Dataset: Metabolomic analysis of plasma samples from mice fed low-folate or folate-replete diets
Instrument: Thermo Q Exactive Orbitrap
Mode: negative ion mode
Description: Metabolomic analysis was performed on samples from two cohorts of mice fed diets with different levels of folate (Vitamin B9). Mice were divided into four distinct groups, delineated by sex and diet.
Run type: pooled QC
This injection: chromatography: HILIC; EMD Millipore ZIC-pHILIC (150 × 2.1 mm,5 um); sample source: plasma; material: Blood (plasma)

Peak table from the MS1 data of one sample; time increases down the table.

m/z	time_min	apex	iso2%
396.837	5.66	1.5e4	-
337.899	5.68	1.1e5	-
357.885	5.68	4.1e4	-
113.061	5.68	3.8e4	-
135.971	5.68	3.8e4	-
290.182	5.68	3.7e4	-
136.101	5.68	2.7e4	-
296.878	5.68	2.3e4	-
418.848	5.68	2.3e4	-
212.076	5.68	2.3e4	-
260.130	5.68	2.0e4	-
242.177	5.68	1.8e4	-
282.901	5.68	1.7e4	-
87.009	5.70	1.3e5	-
283.164	5.70	1.0e5	-
444.942	5.70	8.6e4	-
341.176	5.70	7.0e4	-
365.968	5.70	6.1e4	-
289.986	5.70	5.2e4	-
262.990	5.70	4.8e4	-
187.034	5.70	4.0e4	-
170.080	5.70	3.9e4	-
236.174	5.70	3.1e4	-
281.903	5.70	3.1e4	-
443.945	5.70	3.0e4	-
133.032	5.70	2.3e4	-
287.798	5.70	1.7e4	-
186.078	5.70	1.5e4	-
71.014	5.72	3.9e4	-
167.054	5.72	3.4e4	-
211.009	5.72	2.8e4	-
168.059	5.72	2.8e4	-
321.896	5.72	2.6e4	-
194.083	5.72	2.4e4	-
452.927	5.72	2.2e4	-
425.934	5.72	2.2e4	-
166.023	5.72	2.1e4	-
167.072	5.72	2.0e4	-
379.867	5.72	2.0e4	-
200.952	5.72	1.9e4	-
177.958	5.72	1.9e4	-
392.961	5.72	1.7e4	-
166.041	5.72	1.7e4	-
818.560	5.72	1.7e4	-
193.072	5.74	1.3e5	-
292.768	5.74	6.5e4	-
114.024	5.74	2.9e4	-
94.984	5.74	2.8e4	-
301.057	5.74	2.7e4	-
413.880	5.74	2.3e4	-
237.006	5.74	2.2e4	-
243.124	5.74	2.1e4	-
240.144	5.74	2.0e4	-
303.766	5.74	1.9e4	-
221.150	5.74	1.7e4	-
89.003	5.76	1.3e5	-
272.973	5.76	1.2e5	-
347.957	5.76	9.6e4	-
359.881	5.76	4.6e4	-
415.876	5.76	3.2e4	-
166.048	5.76	3.0e4	-
226.969	5.76	2.8e4	-
329.125	5.76	2.7e4	-
284.025	5.76	2.5e4	-
300.113	5.76	2.4e4	-
131.085	5.76	2.2e4	-
395.092	5.76	2.2e4	-
149.098	5.76	2.1e4	-
78.967	5.76	2.0e4	-
306.050	5.76	2.0e4	-
199.134	5.76	1.9e4	-
287.990	5.78	1.2e5	-
335.903	5.78	1.2e5	-
426.931	5.78	6.3e4	-
79.957	5.78	6.2e4	-
192.002	5.78	5.6e4	-
330.943	5.78	5.1e4	-
290.983	5.78	4.1e4	-
141.056	5.78	3.1e4	-
82.030	5.78	2.3e4	-
239.112	5.78	2.2e4	-
148.991	5.78	1.9e4	-
89.047	5.80	9.8e4	-
89.015	5.80	4.4e4	-
445.941	5.80	3.6e4	-
327.986	5.80	3.0e4	-
228.126	5.80	2.5e4	-
298.990	5.80	2.3e4	-
159.030	5.80	2.2e4	-
297.244	5.80	2.0e4	-
223.109	5.80	2.0e4	-
392.033	5.82	4.5e4	-
203.869	5.82	4.3e4	-
309.102	5.82	2.2e4	-
132.930	5.82	1.9e4	-
207.103	5.82	1.8e4	-
172.929	5.82	1.8e4	-
338.896	5.84	5.7e4	-
360.878	5.84	2.1e4	-
274.881	5.84	1.9e4	-
